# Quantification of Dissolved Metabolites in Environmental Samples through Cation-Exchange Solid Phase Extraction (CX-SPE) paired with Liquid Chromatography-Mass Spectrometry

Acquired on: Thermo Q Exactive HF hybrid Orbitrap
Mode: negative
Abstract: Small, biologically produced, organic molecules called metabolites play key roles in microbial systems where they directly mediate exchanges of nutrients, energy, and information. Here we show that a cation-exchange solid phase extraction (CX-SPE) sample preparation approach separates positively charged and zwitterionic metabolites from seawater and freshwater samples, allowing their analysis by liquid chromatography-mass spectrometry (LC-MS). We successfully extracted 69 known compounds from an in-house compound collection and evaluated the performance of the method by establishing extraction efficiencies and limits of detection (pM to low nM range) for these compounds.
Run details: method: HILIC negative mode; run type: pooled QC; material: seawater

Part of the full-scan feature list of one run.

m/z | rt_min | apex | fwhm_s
200.058 | 8.72 | 1.2e5 | 5
110.071 | 8.72 | 1.2e5 | 4
139.051 | 8.72 | 1.1e5 | 4
188.094 | 8.72 | 1.1e5 | 5
126.904 | 8.72 | 1.1e5 | 5
164.082 | 8.72 | 1.0e5 | 6
165.077 | 8.72 | 1.0e5 | 5
110.024 | 8.72 | 9.7e4 | 6
151.051 | 8.72 | 9.4e4 | 8
273.077 | 8.72 | 9.3e4 | 5
154.061 | 8.72 | 9.0e4 | 8
226.109 | 8.72 | 8.8e4 | 8
84.019 | 8.72 | 8.8e4 | 5
140.046 | 8.72 | 8.6e4 | 6
88.003 | 8.72 | 8.4e4 | 4
185.046 | 8.72 | 8.0e4 | 7
95.060 | 8.72 | 7.9e4 | 7
143.035 | 8.72 | 7.4e4 | 5
203.057 | 8.72 | 7.4e4 | 4
176.046 | 8.72 | 7.2e4 | 6
560.876 | 8.72 | 6.5e4 | 6
137.046 | 8.72 | 6.0e4 | 4
108.045 | 8.72 | 5.8e4 | 10
178.054 | 8.72 | 5.7e4 | 11
215.069 | 8.72 | 5.7e4 | 10
93.972 | 8.72 | 5.5e4 | 5
153.030 | 8.72 | 5.3e4 | 8
93.017 | 8.72 | 4.8e4 | 30
227.539 | 8.72 | 4.4e4 | 12
112.003 | 8.72 | 4.3e4 | 10
221.155 | 8.72 | 4.2e4 | 24
174.078 | 8.74 | 1.5e5 | 7
119.061 | 8.74 | 8.7e4 | 8
142.040 | 8.74 | 8.2e4 | 10
199.098 | 8.74 | 7.7e4 | 4
233.104 | 8.74 | 4.4e4 | 19
167.002 | 8.75 | 5.7e4 | 10
79.956 | 8.77 | 1.9e5 | 4
153.039 | 8.77 | 1.5e5 | 10
200.986 | 8.77 | 1.1e5 | 13
136.991 | 8.77 | 6.0e4 | 42
150.022 | 8.80 | 7.6e4 | 15
265.149 | 8.80 | 4.1e4 | 22
183.992 | 8.81 | 8.4e4 | 10
233.155 | 8.81 | 4.2e4 | 4
92.050 | 8.83 | 1.3e5 | 19
61.027 | 8.83 | 6.4e4 | 9
152.020 | 8.85 | 1.4e5 | 9
61.010 | 8.85 | 5.4e4 | 30
116.034 | 8.86 | 1.3e5 | 13
207.066 | 8.86 | 4.7e4 | 16
207.050 | 8.88 | 4.2e4 | 34
115.050 | 8.89 | 4.6e4 | 12
178.062 | 8.89 | 4.2e4 | 9
305.050 | 8.89 | 3.9e4 | 13
93.020 | 8.89 | 3.8e4 | 9
293.115 | 8.91 | 2.9e5 | 16
71.013 | 8.91 | 9.6e4 | 18
138.984 | 8.91 | 4.6e4 | 13
145.983 | 8.91 | 4.5e4 | 19
174.962 | 8.92 | 5.9e4 | 46
81.952 | 8.94 | 4.2e4 | 9
111.019 | 8.96 | 1.6e5 | 11
138.985 | 8.96 | 1.1e5 | 11
311.953 | 8.96 | 9.5e4 | 16
217.108 | 8.96 | 7.3e4 | 14
471.944 | 8.96 | 4.5e4 | 13
126.030 | 8.96 | 4.1e4 | 13
257.240 | 8.96 | 3.9e4 | 14
203.057 | 8.96 | 3.9e4 | 7
122.035 | 8.97 | 1.8e5 | 12
66.009 | 8.97 | 1.7e5 | 13
90.009 | 8.97 | 1.6e5 | 9
159.968 | 8.97 | 1.4e5 | 14
105.018 | 8.97 | 1.2e5 | 9
172.062 | 8.97 | 1.1e5 | 13
222.965 | 8.97 | 1.0e5 | 14
119.061 | 8.97 | 8.1e4 | 13
349.076 | 8.97 | 7.3e4 | 14
123.019 | 8.97 | 5.8e4 | 7
225.077 | 8.97 | 4.3e4 | 9
176.083 | 8.97 | 4.0e4 | 24
94.040 | 8.97 | 3.8e4 | 13
182.994 | 8.99 | 6.4e4 | 9
79.029 | 8.99 | 4.2e4 | 21
116.959 | 8.99 | 4.1e4 | 24
313.932 | 9.00 | 7.4e4 | 20
389.930 | 9.00 | 6.4e4 | 11
94.996 | 9.00 | 5.8e4 | 49
199.961 | 9.00 | 4.6e4 | 10
298.963 | 9.00 | 4.5e4 | 9
172.070 | 9.00 | 4.0e4 | 25
113.060 | 9.03 | 4.9e4 | 37
61.017 | 9.05 | 1.2e5 | 8
214.080 | 9.07 | 1.8e5 | 92
61.002 | 9.08 | 1.6e5 | 10
156.066 | 9.08 | 4.1e4 | 13
180.066 | 9.10 | 2.6e5 | 10
96.984 | 9.10 | 2.5e5 | 450
149.046 | 9.10 | 1.6e5 | 22
123.970 | 9.10 | 8.4e4 | 10
61.027 | 9.10 | 5.5e4 | 11
139.975 | 9.10 | 4.4e4 | 27
230.105 | 9.10 | 4.1e4 | 25
144.975 | 9.11 | 7.4e4 | 50
156.944 | 9.13 | 9.5e4 | 41
228.932 | 9.13 | 7.8e4 | 43
212.017 | 9.13 | 5.8e4 | 64
174.954 | 9.14 | 2.4e5 | 42
155.946 | 9.14 | 1.6e5 | 30
162.960 | 9.14 | 8.7e4 | 114
94.962 | 9.14 | 5.3e4 | 48
122.035 | 9.16 | 2.0e5 | 14
194.940 | 9.16 | 9.3e4 | 49
166.957 | 9.16 | 8.5e4 | 56
292.892 | 9.16 | 6.3e4 | 26
78.973 | 9.16 | 5.2e4 | 75
136.936 | 9.16 | 4.8e4 | 44
124.001 | 9.16 | 4.0e4 | 14
137.046 | 9.16 | 3.8e4 | 12
122.967 | 9.18 | 2.0e5 | 208
127.076 | 9.18 | 1.2e5 | 17
132.029 | 9.18 | 9.7e4 | 9
310.903 | 9.18 | 7.8e4 | 45
61.027 | 9.18 | 5.7e4 | 21
125.899 | 9.19 | 7.4e4 | 36
176.997 | 9.19 | 5.2e4 | 9
167.053 | 9.21 | 1.1e5 | 7
230.013 | 9.21 | 6.7e4 | 11
193.073 | 9.21 | 4.1e4 | 16
61.996 | 9.22 | 2.9e5 | 12
123.901 | 9.22 | 1.9e5 | 48
264.006 | 9.22 | 4.8e4 | 11
110.024 | 9.24 | 8.9e4 | 19
180.926 | 9.25 | 4.2e4 | 9
61.036 | 9.29 | 7.1e4 | 34
290.907 | 9.29 | 4.2e4 | 15
364.890 | 9.30 | 1.3e5 | 9
114.055 | 9.30 | 1.2e5 | 11
167.053 | 9.30 | 1.2e5 | 8
268.902 | 9.30 | 1.1e5 | 13
93.044 | 9.30 | 1.1e5 | 21
135.029 | 9.30 | 9.1e4 | 18
121.099 | 9.30 | 5.9e4 | 10
270.899 | 9.30 | 5.6e4 | 10
224.013 | 9.32 | 2.2e5 | 25
287.912 | 9.32 | 1.5e5 | 23
226.010 | 9.32 | 8.3e4 | 26
140.071 | 9.33 | 2.2e5 | 50
289.909 | 9.33 | 6.8e4 | 12
212.016 | 9.35 | 3.9e4 | 5
136.891 | 9.36 | 1.1e5 | 8
336.900 | 9.38 | 1.1e5 | 15
76.003 | 9.38 | 4.5e4 | 13
537.214 | 9.38 | 4.3e4 | 31
74.961 | 9.40 | 2.1e5 | 18
171.831 | 9.40 | 2.1e5 | 18
164.038 | 9.40 | 1.5e5 | 11
258.057 | 9.40 | 8.4e4 | 16
212.928 | 9.41 | 1.4e5 | 14
241.011 | 9.41 | 1.1e5 | 9
173.829 | 9.41 | 6.4e4 | 17
97.977 | 9.41 | 4.5e4 | 18
134.864 | 9.43 | 3.0e5 | 19
136.862 | 9.43 | 1.2e5 | 19
210.938 | 9.43 | 8.0e4 | 6
250.050 | 9.43 | 5.6e4 | 9
170.833 | 9.43 | 5.2e4 | 20
74.939 | 9.43 | 5.2e4 | 6
191.020 | 9.43 | 4.1e4 | 14
70.945 | 9.44 | 2.5e5 | 8
136.891 | 9.44 | 1.2e5 | 9
177.981 | 9.44 | 1.2e5 | 8
132.029 | 9.44 | 9.3e4 | 10
329.125 | 9.44 | 7.1e4 | 20
139.014 | 9.44 | 6.7e4 | 7
223.029 | 9.46 | 2.7e5 | 8
225.026 | 9.46 | 2.3e5 | 9
72.942 | 9.46 | 2.3e5 | 8
282.085 | 9.46 | 2.2e5 | 13
312.909 | 9.46 | 2.2e5 | 8
128.998 | 9.46 | 1.9e5 | 9
211.931 | 9.46 | 1.8e5 | 15
304.017 | 9.46 | 1.2e5 | 13
215.056 | 9.46 | 1.2e5 | 12
227.023 | 9.46 | 1.1e5 | 8
76.958 | 9.46 | 9.7e4 | 17
259.937 | 9.46 | 8.7e4 | 20
417.181 | 9.46 | 8.6e4 | 13
318.062 | 9.46 | 7.9e4 | 8
306.014 | 9.46 | 7.2e4 | 13
311.913 | 9.46 | 6.4e4 | 6
152.883 | 9.46 | 5.9e4 | 12
328.169 | 9.46 | 4.8e4 | 10
150.886 | 9.46 | 4.8e4 | 14
271.062 | 9.46 | 4.7e4 | 6
436.115 | 9.46 | 4.6e4 | 10
193.050 | 9.46 | 3.9e4 | 15
257.940 | 9.47 | 3.0e5 | 18
140.071 | 9.47 | 2.8e5 | 12
